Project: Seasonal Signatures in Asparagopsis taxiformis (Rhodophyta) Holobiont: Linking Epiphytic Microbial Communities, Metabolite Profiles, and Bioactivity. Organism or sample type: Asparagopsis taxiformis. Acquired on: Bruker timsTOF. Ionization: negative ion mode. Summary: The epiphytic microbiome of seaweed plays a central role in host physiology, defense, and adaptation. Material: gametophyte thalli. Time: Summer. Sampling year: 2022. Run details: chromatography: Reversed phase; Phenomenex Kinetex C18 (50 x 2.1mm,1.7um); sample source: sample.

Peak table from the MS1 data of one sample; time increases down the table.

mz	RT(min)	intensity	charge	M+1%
428.834	7.44	6.4e3	-	-
434.828	7.44	6.2e3	-	-
136.892	7.44	2.2e3	-	-
276.800	7.46	2.7e3	-	-
512.756	7.46	2.6e3	-	-
491.105	7.46	2.3e3	-	-
510.756	7.46	1.9e3	-	-
575.087	7.46	1.8e3	-	-
527.068	7.46	1.7e3	-	-
576.599	7.46	1.7e3	-	-
560.742	7.49	5.5e3	-	-
556.745	7.49	5.3e3	-	-
648.573	7.49	4.9e3	-	-
656.565	7.49	2.8e3	-	-
588.655	7.49	2.7e3	-	-
494.713	7.49	2.3e3	-	-
508.727	7.49	2.0e3	-	-
492.716	7.49	1.9e3	-	-
514.755	7.49	1.8e3	-	-
506.728	7.49	1.7e3	-	-
586.657	7.49	1.6e3	-	-
748.508	7.52	6.3e3	-	-
534.668	7.52	5.5e3	-	-
724.532	7.52	4.9e3	-	-
728.528	7.52	4.3e3	-	-
337.205	7.52	4.3e3	-	-
384.876	7.52	4.0e3	-	-
754.503	7.52	3.9e3	-	-
380.879	7.52	3.6e3	-	-
352.849	7.52	3.4e3	-	-
550.682	7.52	3.2e3	-	-
790.459	7.52	3.1e3	-	-
544.711	7.52	3.0e3	-	-
722.538	7.52	2.5e3	-	-
844.441	7.52	1.9e3	-	-
470.756	7.52	1.9e3	-	-
246.944	7.52	1.9e3	-	-
522.668	7.52	1.7e3	-	-
606.998	7.52	1.6e3	-	-
464.665	7.52	1.6e3	-	-
354.848	7.52	1.3e3	-	-
636.638	7.55	6.7e3	-	-
548.977	7.55	5.9e3	-	-
634.639	7.55	4.7e3	-	-
552.682	7.55	4.7e3	-	-
690.524	7.55	4.6e3	-	-
542.660	7.55	4.4e3	-	-
348.891	7.55	3.6e3	-	-
628.610	7.55	3.5e3	-	-
542.713	7.55	3.3e3	-	-
490.678	7.55	3.2e3	-	-
474.768	7.55	3.0e3	-	-
746.509	7.55	2.6e3	-	-
498.671	7.55	2.5e3	-	-
602.578	7.55	2.4e3	-	-
346.893	7.55	2.4e3	-	-
350.890	7.55	2.3e3	-	-
600.580	7.55	2.3e3	-	-
842.442	7.55	2.2e3	-	-
732.495	7.55	2.0e3	-	-
590.653	7.55	1.9e3	-	-
840.443	7.55	1.9e3	-	-
350.851	7.55	1.7e3	-	-
598.580	7.55	1.7e3	-	-
777.525	7.55	1.2e3	-	-
472.770	7.58	3.2e3	-	-
355.212	7.58	2.3e3	-	-
440.744	7.58	1.9e3	-	-
337.239	7.60	5.0e3	-	-
514.655	7.60	3.4e3	-	-
138.875	7.60	2.7e3	-	-
379.168	7.60	2.2e3	-	-
516.653	7.60	2.2e3	-	-
442.742	7.60	2.0e3	-	-
512.658	7.60	1.8e3	-	-
680.506	7.60	1.1e3	-	-
399.153	7.62	5.7e3	-	-
401.150	7.62	5.2e3	-	-
498.742	7.62	4.1e3	-	-
114.934	7.62	3.9e3	-	-
496.743	7.62	2.9e3	-	-
500.740	7.62	2.8e3	-	-
377.169	7.62	2.2e3	-	-
439.144	7.62	1.8e3	-	-
441.142	7.62	1.7e3	-	-
250.753	7.62	1.2e3	-	-
734.493	7.64	1.8e3	-	-
636.557	7.64	1.5e3	-	-
563.027	7.64	1.4e3	-	-
393.265	7.66	5.6e3	1	33
350.907	7.66	5.1e3	-	-
352.905	7.66	2.5e3	-	-
353.216	7.66	2.3e3	-	-
129.056	7.66	2.1e3	-	-
246.898	7.66	1.4e3	-	-
562.601	7.69	6.2e3	-	-
556.607	7.69	5.4e3	-	-
417.211	7.69	2.3e3	-	-
576.654	7.69	2.0e3	-	-
315.198	7.71	3.5e3	-	-
189.077	7.71	2.9e3	-	-
604.578	7.71	1.6e3	-	-
578.652	7.71	1.6e3	-	-
312.915	7.71	1.4e3	-	-
574.658	7.73	3.1e3	-	-
508.743	7.73	3.1e3	-	-
570.663	7.73	2.2e3	-	-
321.211	7.75	2.6e3	-	-
136.878	7.75	2.0e3	-	-
612.614	7.77	3.4e3	-	-
586.639	7.77	1.6e3	-	-
506.710	7.77	1.6e3	-	-
288.738	7.77	1.4e3	-	-
325.275	7.80	2.0e3	-	-
665.356	7.80	1.4e3	-	-
263.165	7.82	4.4e3	-	-
309.244	7.82	2.6e3	-	-
333.244	7.84	4.4e3	-	-
749.471	7.84	3.9e3	-	-
446.846	7.84	2.3e3	-	-
242.830	7.84	1.2e3	-	-
419.281	7.86	3.9e3	-	-
726.530	7.86	1.7e3	-	-
415.322	7.88	6.0e3	-	-
391.249	7.88	4.6e3	-	-
247.170	7.88	4.2e3	-	-
260.842	7.88	2.1e3	-	-
428.817	7.91	5.3e3	-	-
430.815	7.91	5.2e3	-	-
249.186	7.91	5.2e3	-	-
510.741	7.91	4.8e3	-	-
295.228	7.91	3.9e3	-	-
348.891	7.91	3.8e3	-	-
640.634	7.91	3.4e3	-	-
172.910	7.91	1.4e3	-	-
529.339	7.94	6.8e3	-	-
327.291	7.94	6.1e3	-	-
481.122	7.94	2.0e3	-	-
309.205	7.97	4.8e3	-	-
514.754	7.97	4.7e3	-	-
590.568	7.97	4.6e3	-	-
557.497	7.97	4.1e3	-	-
580.783	7.97	3.8e3	-	-
578.784	7.97	2.8e3	-	-
598.561	7.97	2.5e3	-	-
640.551	7.97	2.4e3	-	-
742.561	7.97	2.3e3	-	-
638.552	7.97	1.8e3	-	-
738.566	8.00	7.0e3	1	18
574.600	8.00	6.4e3	-	-
576.597	8.00	6.1e3	-	-
551.344	8.00	4.8e3	-	-
682.796	8.00	4.7e3	-	-
286.739	8.00	3.9e3	-	-
680.798	8.00	3.1e3	-	-
684.795	8.00	3.1e3	-	-
284.741	8.00	2.6e3	-	-
288.737	8.00	2.3e3	-	-
367.163	8.00	1.5e3	-	-
644.507	8.03	4.4e3	-	-
632.519	8.03	4.3e3	-	-
289.218	8.03	4.1e3	-	-
720.437	8.03	4.0e3	-	-
686.500	8.03	3.8e3	-	-
718.439	8.03	3.7e3	-	-
337.202	8.03	3.7e3	-	-
684.501	8.03	3.7e3	-	-
578.595	8.03	3.7e3	-	-
572.601	8.03	3.6e3	-	-
674.489	8.03	3.3e3	-	-
682.504	8.03	2.7e3	-	-
722.434	8.03	2.0e3	-	-
476.663	8.03	1.4e3	-	-
627.297	8.05	5.2e3	-	-
164.919	8.05	1.8e3	-	-
383.176	8.05	1.6e3	-	-
688.585	8.08	6.9e3	-	-
690.584	8.08	5.1e3	-	-
686.588	8.08	4.2e3	-	-
166.917	8.08	1.8e3	-	-
443.302	8.08	1.5e3	-	-
393.264	8.10	6.3e3	-	-
118.927	8.10	2.3e3	-	-
491.322	8.12	5.3e3	-	-
265.217	8.12	4.3e3	-	-
294.904	8.12	1.4e3	-	-
327.291	8.14	4.9e3	-	-
818.497	8.14	1.4e3	-	-
226.835	8.14	1.4e3	-	-
486.969	8.16	1.5e3	-	-
517.337	8.17	1.9e3	-	-
489.269	8.17	1.6e3	-	-
382.333	8.19	6.5e3	-	-
816.497	8.19	1.4e3	-	-
419.283	8.19	1.4e3	-	-
219.139	8.21	6.3e3	-	-
734.573	8.21	6.1e3	-	-
327.197	8.21	4.8e3	-	-
732.576	8.21	3.0e3	-	-
772.551	8.21	1.9e3	-	-
